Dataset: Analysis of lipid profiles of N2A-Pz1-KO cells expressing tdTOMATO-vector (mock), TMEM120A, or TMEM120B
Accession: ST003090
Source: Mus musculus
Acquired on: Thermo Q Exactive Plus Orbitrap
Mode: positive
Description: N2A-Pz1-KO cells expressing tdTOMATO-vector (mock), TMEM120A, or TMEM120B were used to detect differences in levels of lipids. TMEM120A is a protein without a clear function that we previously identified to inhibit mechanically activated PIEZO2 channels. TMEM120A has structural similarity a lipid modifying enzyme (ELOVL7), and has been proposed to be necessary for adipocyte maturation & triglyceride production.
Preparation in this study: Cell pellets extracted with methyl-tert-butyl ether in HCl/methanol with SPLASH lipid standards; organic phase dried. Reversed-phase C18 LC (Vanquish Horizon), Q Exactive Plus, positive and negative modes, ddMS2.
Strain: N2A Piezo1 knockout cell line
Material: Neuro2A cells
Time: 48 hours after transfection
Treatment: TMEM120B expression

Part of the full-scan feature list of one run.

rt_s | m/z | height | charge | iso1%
808 | 301.1404 | 1.0e5 | - | -
808 | 727.5263 | 1.0e5 | - | -
808 | 507.4959 | 9.5e4 | - | -
809 | 767.5764 | 7.7e5 | - | -
809 | 830.5656 | 7.0e5 | - | -
809 | 586.4377 | 4.2e5 | - | -
809 | 776.3142 | 2.8e5 | - | -
809 | 825.5818 | 2.3e5 | - | -
809 | 869.6444 | 2.3e5 | - | -
809 | 725.5085 | 2.2e5 | - | -
809 | 687.5578 | 1.8e5 | - | -
809 | 519.4957 | 1.4e5 | - | -
809 | 763.5557 | 1.0e5 | 2 | 129
809 | 796.5245 | 1.0e5 | - | -
809 | 831.5891 | 9.4e4 | - | -
809 | 558.4852 | 9.4e4 | - | -
809 | 841.6097 | 8.6e4 | - | -
809 | 800.5785 | 6.9e5 | 1 | 49
809 | 776.5971 | 5.2e5 | 1 | 30
809 | 843.5924 | 5.2e5 | - | -
809 | 843.6280 | 4.3e5 | - | -
809 | 877.6149 | 3.0e5 | - | -
809 | 661.5159 | 2.9e5 | - | -
809 | 786.5032 | 2.1e5 | - | -
809 | 915.5922 | 1.4e5 | - | -
809 | 781.0519 | 1.1e5 | - | -
809 | 500.3704 | 1.0e5 | - | -
809 | 750.5795 | 9.4e4 | - | -
810 | 524.5031 | 5.6e5 | 1 | 56
810 | 420.3181 | 2.6e5 | - | -
810 | 444.4119 | 1.3e5 | - | -
810 | 854.7321 | 1.1e5 | - | -
810 | 781.5918 | 1.0e5 | - | -
810 | 758.2846 | 5.9e5 | - | -
810 | 703.5264 | 2.9e5 | - | -
810 | 840.6071 | 2.4e5 | - | -
810 | 388.3413 | 1.9e5 | - | -
810 | 795.5555 | 1.7e5 | - | -
810 | 591.9464 | 1.4e5 | - | -
810 | 600.5342 | 1.4e5 | - | -
810 | 751.6000 | 1.3e5 | - | -
810 | 569.5607 | 1.1e5 | - | -
810 | 338.3103 | 1.1e5 | - | -
810 | 425.3981 | 1.0e5 | - | -
810 | 566.9118 | 9.9e4 | - | -
810 | 608.5691 | 9.9e4 | - | -
811 | 811.5916 | 7.7e5 | - | -
811 | 802.3470 | 7.3e5 | 1 | 33
811 | 806.6252 | 5.6e5 | 1 | 49
811 | 749.5772 | 5.0e5 | - | -
811 | 868.6411 | 4.9e5 | - | -
811 | 696.5189 | 2.2e5 | - | -
811 | 486.4510 | 2.0e5 | - | -
811 | 429.3720 | 1.6e5 | - | -
811 | 817.5405 | 1.6e5 | - | -
811 | 859.5848 | 1.5e5 | - | -
811 | 617.5859 | 1.3e5 | - | -
811 | 831.5687 | 3.7e5 | - | -
811 | 911.6397 | 3.5e5 | - | -
811 | 780.5888 | 1.8e5 | - | -
811 | 830.5876 | 1.8e5 | - | -
811 | 310.3097 | 1.1e5 | - | -
812 | 712.5689 | 3.8e5 | - | -
812 | 682.2888 | 3.7e5 | 1 | 33
812 | 794.5515 | 3.2e5 | - | -
812 | 840.7165 | 1.1e5 | - | -
812 | 328.3203 | 1.0e5 | - | -
812 | 566.5499 | 9.0e4 | - | -
812 | 633.5811 | 5.1e5 | 1 | 50
812 | 804.6097 | 3.4e5 | 1 | 34
812 | 812.5192 | 2.4e5 | - | -
812 | 632.5087 | 2.1e5 | - | -
812 | 846.6198 | 2.0e5 | - | -
812 | 583.4753 | 1.8e5 | - | -
812 | 788.6140 | 1.7e5 | - | -
812 | 864.6220 | 1.7e5 | - | -
812 | 371.2040 | 1.4e5 | - | -
812 | 821.5881 | 1.2e5 | - | -
812 | 360.3229 | 1.1e5 | - | -
812 | 884.6173 | 1.0e5 | - | -
812 | 376.3947 | 9.8e4 | - | -
812 | 828.6073 | 9.6e4 | - | -
813 | 763.3107 | 6.3e5 | - | -
813 | 497.5032 | 6.3e5 | 1 | 45
813 | 587.4409 | 1.9e5 | - | -
813 | 506.4926 | 1.8e5 | - | -
813 | 758.0611 | 1.7e5 | - | -
813 | 554.4772 | 1.3e5 | - | -
813 | 626.4405 | 1.1e5 | - | -
813 | 424.4505 | 1.0e5 | - | -
813 | 798.5901 | 9.6e4 | - | -
813 | 762.5029 | 4.0e5 | 1 | 54
813 | 310.3177 | 3.6e5 | - | -
813 | 768.2663 | 2.0e5 | - | -
813 | 371.3575 | 1.9e5 | - | -
813 | 427.3774 | 1.1e5 | - | -
813 | 364.3259 | 9.8e4 | - | -
813 | 558.5602 | 9.3e4 | - | -
814 | 826.5941 | 3.4e5 | 1 | 53
814 | 858.5998 | 3.2e5 | - | -
